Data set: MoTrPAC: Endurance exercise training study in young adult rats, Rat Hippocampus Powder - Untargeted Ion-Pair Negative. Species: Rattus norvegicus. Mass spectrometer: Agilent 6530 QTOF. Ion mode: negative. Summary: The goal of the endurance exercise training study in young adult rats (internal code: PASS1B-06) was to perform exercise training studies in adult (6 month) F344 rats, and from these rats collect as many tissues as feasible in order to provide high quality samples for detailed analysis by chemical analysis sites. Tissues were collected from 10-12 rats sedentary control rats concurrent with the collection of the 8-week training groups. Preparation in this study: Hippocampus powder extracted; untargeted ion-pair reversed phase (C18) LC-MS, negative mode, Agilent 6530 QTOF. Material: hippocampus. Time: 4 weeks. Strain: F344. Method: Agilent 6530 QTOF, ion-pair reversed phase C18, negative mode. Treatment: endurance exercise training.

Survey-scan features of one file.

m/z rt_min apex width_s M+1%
711.033 13.17 1.6e3 7 -
923.053 13.17 1.2e3 19 -
531.029 13.17 9.8e2 20 -
637.036 13.19 1.8e3 7 -
639.028 13.19 1.7e3 9 -
661.037 13.19 1.7e3 14 -
863.037 13.19 1.2e3 12 -
631.040 13.19 1.2e3 12 -
941.051 13.19 1.0e3 11 -
695.041 13.21 1.7e3 13 -
797.054 13.21 1.6e3 6 -
807.033 13.21 1.4e3 11 -
817.040 13.21 1.4e3 17 -
947.039 13.21 1.2e3 10 -
841.034 13.21 1.2e3 11 -
804.037 13.21 1.1e3 15 -
905.059 13.21 1.0e3 11 -
553.015 13.21 9.9e2 4 -
758.046 13.21 9.3e2 5 -
903.053 13.22 9.7e2 13 -
704.037 13.22 9.7e2 8 -
472.002 13.24 2.0e3 8 -
745.035 13.24 1.5e3 10 -
851.045 13.24 1.3e3 16 -
664.025 13.24 1.1e3 6 -
634.039 13.24 9.6e2 9 -
625.031 13.26 1.7e3 32 -
755.041 13.26 1.7e3 18 71
881.039 13.26 1.5e3 8 -
387.026 13.26 1.3e3 59 -
826.021 13.26 1.1e3 6 -
742.050 13.26 1.1e3 21 -
937.054 13.26 1.0e3 21 -
797.048 13.27 1.9e3 5 -
791.034 13.27 1.8e3 14 -
641.031 13.27 1.5e3 12 -
669.040 13.27 1.4e3 17 -
581.027 13.27 1.3e3 44 -
505.010 13.27 1.1e3 31 -
535.026 13.27 9.6e2 9 -
545.015 13.27 9.5e2 8 -
718.025 13.27 9.2e2 7 -
635.035 13.29 2.4e3 18 -
773.045 13.29 1.8e3 9 -
583.035 13.29 1.6e3 14 -
871.057 13.29 1.4e3 8 -
631.032 13.29 1.3e3 6 -
766.040 13.29 1.3e3 13 -
694.036 13.29 1.1e3 10 -
734.051 13.29 9.7e2 4 -
651.026 13.31 1.7e3 9 -
795.046 13.31 1.4e3 10 -
660.041 13.31 1.3e3 9 -
662.043 13.31 1.2e3 11 -
917.050 13.31 1.1e3 14 -
729.042 13.32 2.5e3 20 -
953.045 13.32 1.8e3 23 -
885.041 13.32 1.5e3 16 -
583.026 13.32 1.5e3 31 -
609.034 13.32 1.3e3 6 -
748.051 13.32 1.2e3 7 -
537.020 13.32 1.2e3 38 -
617.030 13.32 1.1e3 9 -
750.042 13.32 1.0e3 18 -
496.305 13.32 9.7e2 8 -
975.057 13.32 9.6e2 19 -
826.042 13.32 9.3e2 7 -
751.050 13.34 1.9e3 20 -
833.042 13.34 1.7e3 14 -
627.034 13.34 1.7e3 28 -
603.022 13.34 1.1e3 17 -
690.050 13.34 1.1e3 17 -
959.058 13.34 1.0e3 26 -
682.038 13.34 9.2e2 7 -
803.048 13.36 2.0e3 14 -
631.025 13.36 2.0e3 7 -
753.043 13.36 1.8e3 22 -
659.044 13.36 1.7e3 9 -
615.033 13.36 1.7e3 19 -
782.041 13.36 1.4e3 13 -
678.025 13.36 1.2e3 14 -
989.068 13.36 1.2e3 14 -
796.043 13.36 9.8e2 5 -
673.039 13.37 2.5e3 14 -
697.038 13.37 2.5e3 40 -
601.032 13.37 2.0e3 27 -
671.037 13.37 1.9e3 8 -
855.044 13.37 1.9e3 14 -
625.025 13.37 1.7e3 14 -
636.018 13.37 1.5e3 36 -
845.045 13.37 1.4e3 26 -
812.027 13.37 1.4e3 6 -
895.047 13.37 1.2e3 6 -
885.059 13.37 1.2e3 12 -
939.057 13.37 1.1e3 14 -
563.032 13.37 1.1e3 13 -
724.047 13.37 1.0e3 9 -
630.029 13.37 1.0e3 18 -
941.060 13.37 9.8e2 20 -
658.040 13.37 9.6e2 8 -
931.074 13.37 9.3e2 10 -
511.018 13.39 1.7e3 47 -
609.026 13.39 1.7e3 15 -
587.016 13.39 1.6e3 30 -
629.040 13.39 1.5e3 33 -
613.031 13.39 1.3e3 27 63
569.021 13.39 1.3e3 17 -
696.037 13.39 1.2e3 21 -
925.047 13.39 1.2e3 5 -
929.047 13.39 1.1e3 26 -
561.013 13.39 1.1e3 10 -
642.044 13.39 1.1e3 15 -
826.055 13.39 9.8e2 4 -
857.054 13.41 1.8e3 18 -
655.035 13.41 1.8e3 36 -
623.032 13.41 1.6e3 7 -
887.052 13.41 1.4e3 25 -
778.038 13.41 1.4e3 10 -
591.036 13.41 1.4e3 24 -
945.051 13.41 1.2e3 14 -
555.013 13.41 1.2e3 16 -
824.067 13.41 1.2e3 12 -
808.050 13.41 1.1e3 8 -
688.032 13.41 1.1e3 7 -
921.044 13.41 1.1e3 12 -
575.039 13.41 1.1e3 12 -
632.029 13.41 1.1e3 15 -
947.040 13.41 1.1e3 8 -
680.039 13.41 9.8e2 9 -
647.037 13.42 2.1e3 45 64
677.037 13.42 2.0e3 18 -
839.046 13.42 1.9e3 30 -
779.041 13.42 1.8e3 12 -
703.037 13.42 1.8e3 34 -
861.055 13.42 1.7e3 46 -
692.042 13.42 1.5e3 15 -
684.041 13.42 1.4e3 22 -
686.038 13.42 1.3e3 19 -
762.045 13.42 1.2e3 7 -
774.047 13.42 1.1e3 11 -
738.051 13.42 1.1e3 14 -
830.059 13.42 9.4e2 10 -
665.036 13.44 2.5e3 26 49
721.041 13.44 2.3e3 55 -
835.050 13.44 2.3e3 24 -
699.045 13.44 2.3e3 5 52
849.058 13.44 2.2e3 12 -
805.046 13.44 2.2e3 27 58
707.040 13.44 2.1e3 20 -
651.033 13.44 2.0e3 40 -
713.032 13.44 1.9e3 6 -
853.048 13.44 1.9e3 25 -
703.046 13.44 1.8e3 10 -
799.055 13.44 1.8e3 8 -
767.038 13.44 1.8e3 14 -
611.033 13.44 1.7e3 22 -
843.051 13.44 1.5e3 9 -
674.048 13.44 1.4e3 5 -
567.028 13.44 1.3e3 17 -
933.051 13.44 1.2e3 18 -
776.039 13.44 1.2e3 9 -
664.044 13.44 1.1e3 6 -
547.024 13.44 1.1e3 7 -
975.070 13.44 9.7e2 11 -
977.065 13.44 9.6e2 20 -
959.076 13.44 9.4e2 14 -
723.036 13.46 2.3e3 44 -
801.045 13.46 2.1e3 51 -
629.019 13.46 2.0e3 9 -
851.053 13.46 1.8e3 21 -
593.027 13.46 1.7e3 71 -
889.055 13.46 1.7e3 26 54
919.061 13.46 1.5e3 12 -
871.047 13.46 1.5e3 7 -
784.045 13.46 1.5e3 28 -
607.030 13.46 1.5e3 25 -
895.059 13.46 1.5e3 34 -
585.029 13.46 1.1e3 11 -
634.039 13.46 1.0e3 7 -
555.353 13.47 2.6e3 7 48
733.037 13.47 2.5e3 38 -
755.042 13.47 2.5e3 31 -
809.041 13.47 2.3e3 20 -
701.033 13.47 2.1e3 18 -
799.049 13.47 2.1e3 29 -
881.053 13.47 2.0e3 20 -
781.049 13.47 2.0e3 31 -
795.046 13.47 2.0e3 16 -
689.040 13.47 1.9e3 34 -
875.051 13.47 1.4e3 14 -
702.047 13.47 1.3e3 9 -
933.068 13.47 1.3e3 10 -
822.062 13.47 1.3e3 9 -
913.056 13.47 1.3e3 17 -
143.992 13.47 1.2e3 14 -
554.008 13.47 1.2e3 55 -
573.021 13.47 1.2e3 17 -
752.055 13.47 1.1e3 18 -
852.046 13.47 1.1e3 20 -
949.054 13.47 1.0e3 14 -
967.071 13.47 1.0e3 14 -
985.005 13.47 1.0e3 40 -
741.042 13.49 2.9e3 50 -
729.044 13.49 2.6e3 6 -
316.922 13.49 2.5e3 11 -
727.036 13.49 2.4e3 56 -
841.042 13.49 2.4e3 12 -
675.035 13.49 2.4e3 37 -
817.053 13.49 2.4e3 40 -
743.044 13.49 2.3e3 16 -
855.053 13.49 2.3e3 23 -
705.049 13.49 2.2e3 11 -
691.040 13.49 2.2e3 33 -
679.036 13.49 2.2e3 27 -
683.035 13.49 2.2e3 46 -
761.044 13.49 2.2e3 22 -
657.035 13.49 2.1e3 43 -
719.040 13.49 2.1e3 38 -
793.039 13.49 2.0e3 26 -
619.025 13.49 1.9e3 16 -
673.042 13.49 1.9e3 14 -
829.052 13.49 1.9e3 21 -
685.041 13.49 1.7e3 21 -
798.053 13.49 1.6e3 17 -
923.066 13.49 1.6e3 18 -
671.034 13.49 1.6e3 26 -
915.054 13.49 1.5e3 36 -
917.065 13.49 1.5e3 17 -
907.065 13.49 1.3e3 22 -
736.056 13.49 1.3e3 9 -
579.027 13.49 1.3e3 24 -
935.048 13.49 1.2e3 27 62
826.040 13.49 1.2e3 5 -
585.015 13.49 1.2e3 13 -
955.064 13.49 1.1e3 17 -
573.011 13.49 1.0e3 8 -
965.059 13.49 9.7e2 19 -
757.042 13.50 2.6e3 46 -
821.047 13.50 2.4e3 46 -
845.051 13.50 2.0e3 20 -
637.027 13.50 2.0e3 33 -
863.056 13.50 1.8e3 40 -
635.032 13.50 1.7e3 16 -
901.055 13.50 1.7e3 24 -
909.068 13.50 1.5e3 8 -
911.051 13.50 1.5e3 17 -
899.057 13.50 1.4e3 49 -
770.043 13.50 1.4e3 8 -
945.074 13.50 1.2e3 11 -
827.043 13.52 2.5e3 10 -
807.043 13.52 2.4e3 39 -
725.043 13.52 2.3e3 32 -
687.040 13.52 2.0e3 30 -
645.029 13.52 1.9e3 21 59
772.049 13.52 1.7e3 43 -
641.038 13.52 1.6e3 50 -
887.060 13.52 1.5e3 25 -
613.031 13.52 1.4e3 15 -
732.037 13.52 1.3e3 8 -
646.030 13.52 1.2e3 10 -
931.074 13.52 1.1e3 8 -
961.066 13.52 1.1e3 32 -
638.050 13.52 1.0e3 11 -
474.984 13.52 9.5e2 9 -
581.034 13.52 9.4e2 12 -
711.042 13.54 2.5e3 18 -
765.044 13.54 2.4e3 38 -
715.042 13.54 2.4e3 29 -
709.038 13.54 2.3e3 58 -
633.036 13.54 2.3e3 29 -
693.033 13.54 2.2e3 42 58
731.043 13.54 2.1e3 30 -
705.036 13.54 1.8e3 20 -
724.045 13.54 1.7e3 24 -
629.028 13.54 1.6e3 10 -
597.025 13.54 1.4e3 24 -
626.033 13.54 1.4e3 20 -
856.048 13.54 1.3e3 10 -
864.049 13.54 1.3e3 15 -
738.061 13.54 1.3e3 7 -
596.003 13.54 1.3e3 12 -
652.023 13.54 1.0e3 7 -
939.071 13.54 9.7e2 21 -
837.053 13.55 2.5e3 33 -
823.051 13.55 2.4e3 40 -
669.026 13.55 2.3e3 43 -
815.052 13.55 2.3e3 51 -
879.057 13.55 2.0e3 33 45
631.029 13.55 1.8e3 24 -
883.058 13.55 1.7e3 43 75
639.021 13.55 1.7e3 24 -
601.023 13.55 1.7e3 30 -
653.033 13.55 1.6e3 22 -
696.049 13.55 1.4e3 9 -
878.073 13.55 1.3e3 14 -
537.013 13.55 1.0e3 10 -
751.038 13.57 2.6e3 33 -
747.042 13.57 2.6e3 43 -
797.047 13.57 2.4e3 37 -
801.059 13.57 2.3e3 9 -
813.048 13.57 2.0e3 32 -
873.049 13.57 2.0e3 35 -
661.030 13.57 1.9e3 18 -
843.057 13.57 1.9e3 20 -
677.031 13.57 1.9e3 26 -
611.039 13.57 1.6e3 5 -
877.058 13.57 1.5e3 26 -
836.061 13.57 1.3e3 9 -
704.041 13.57 1.3e3 17 -
963.058 13.57 1.1e3 27 -
787.046 13.59 2.6e3 42 60
803.055 13.59 2.4e3 7 -
785.048 13.59 2.4e3 23 -
773.039 13.59 2.4e3 20 -
777.043 13.59 2.3e3 41 -
753.046 13.59 2.2e3 28 62
749.044 13.59 2.0e3 25 -
532.115 13.59 1.9e3 9 -
853.060 13.59 1.9e3 10 -
673.032 13.59 1.9e3 15 -
716.043 13.59 1.7e3 27 -
617.088 13.59 1.6e3 10 -
708.044 13.59 1.6e3 27 -
728.042 13.59 1.5e3 44 -
919.047 13.59 1.5e3 29 -
712.043 13.59 1.4e3 24 -
822.050 13.59 1.4e3 7 -
794.054 13.59 1.4e3 19 -
872.039 13.59 1.3e3 12 -
916.070 13.59 1.3e3 11 -
688.051 13.59 1.3e3 11 -
654.044 13.59 1.2e3 7 -
957.040 13.59 1.1e3 7 -
941.086 13.59 1.0e3 5 -
805.049 13.60 2.5e3 16 -
783.049 13.60 2.4e3 27 -
743.037 13.60 2.3e3 22 -
811.046 13.60 2.2e3 22 -
831.056 13.60 2.0e3 33 67
510.131 13.60 1.8e3 6 -
623.022 13.60 1.8e3 8 -
796.041 13.60 1.6e3 14 -
720.055 13.60 1.5e3 14 -
782.052 13.60 1.5e3 27 -
947.081 13.60 1.2e3 6 -
929.070 13.60 1.1e3 9 -
910.068 13.60 1.1e3 8 -
775.045 13.62 2.2e3 39 -
867.058 13.62 1.9e3 24 -
855.063 13.62 1.5e3 22 -
760.040 13.62 1.3e3 11 -
858.054 13.62 1.2e3 17 -
935.079 13.62 1.1e3 6 -
445.200 13.64 3.0e3 5 -
729.038 13.64 2.7e3 10 -
819.048 13.64 2.3e3 34 -
825.050 13.64 2.2e3 42 71
793.053 13.64 2.2e3 27 -
699.034 13.64 2.0e3 11 -
731.034 13.64 2.0e3 17 -
767.052 13.64 2.0e3 37 -
611.025 13.64 1.5e3 9 -
796.057 13.64 1.4e3 15 -
641.021 13.64 1.4e3 22 -
650.023 13.64 1.2e3 14 -
901.064 13.64 1.2e3 8 -
567.021 13.64 1.1e3 8 -
614.024 13.64 9.8e2 11 -
448.175 13.65 4.0e3 8 -
769.045 13.65 2.5e3 52 -
841.052 13.65 2.3e3 26 -
711.034 13.65 2.3e3 20 -
809.048 13.65 2.2e3 41 -
786.058 13.65 2.1e3 6 -
847.051 13.65 2.0e3 48 -
707.036 13.65 2.0e3 17 -
865.059 13.65 1.9e3 49 -
740.038 13.65 1.8e3 5 -
851.063 13.65 1.7e3 4 -
840.064 13.65 1.6e3 7 -
874.058 13.65 1.4e3 15 -
734.048 13.65 1.4e3 24 -
722.046 13.65 1.4e3 28 -
746.036 13.65 1.3e3 10 -
738.049 13.65 1.3e3 13 -
907.051 13.65 1.3e3 6 -
870.065 13.65 1.3e3 27 -
750.039 13.65 1.2e3 9 -
748.052 13.65 1.2e3 7 -
589.024 13.65 1.2e3 10 -
898.052 13.65 1.1e3 10 -
430.290 13.65 1.0e3 5 -
654.028 13.65 1.0e3 9 -
924.083 13.65 9.3e2 8 -
773.050 13.67 2.3e3 33 70
739.046 13.67 2.2e3 46 66
790.049 13.67 1.7e3 36 -
615.018 13.67 1.7e3 15 -
637.013 13.67 1.7e3 13 45
760.044 13.67 1.7e3 25 -
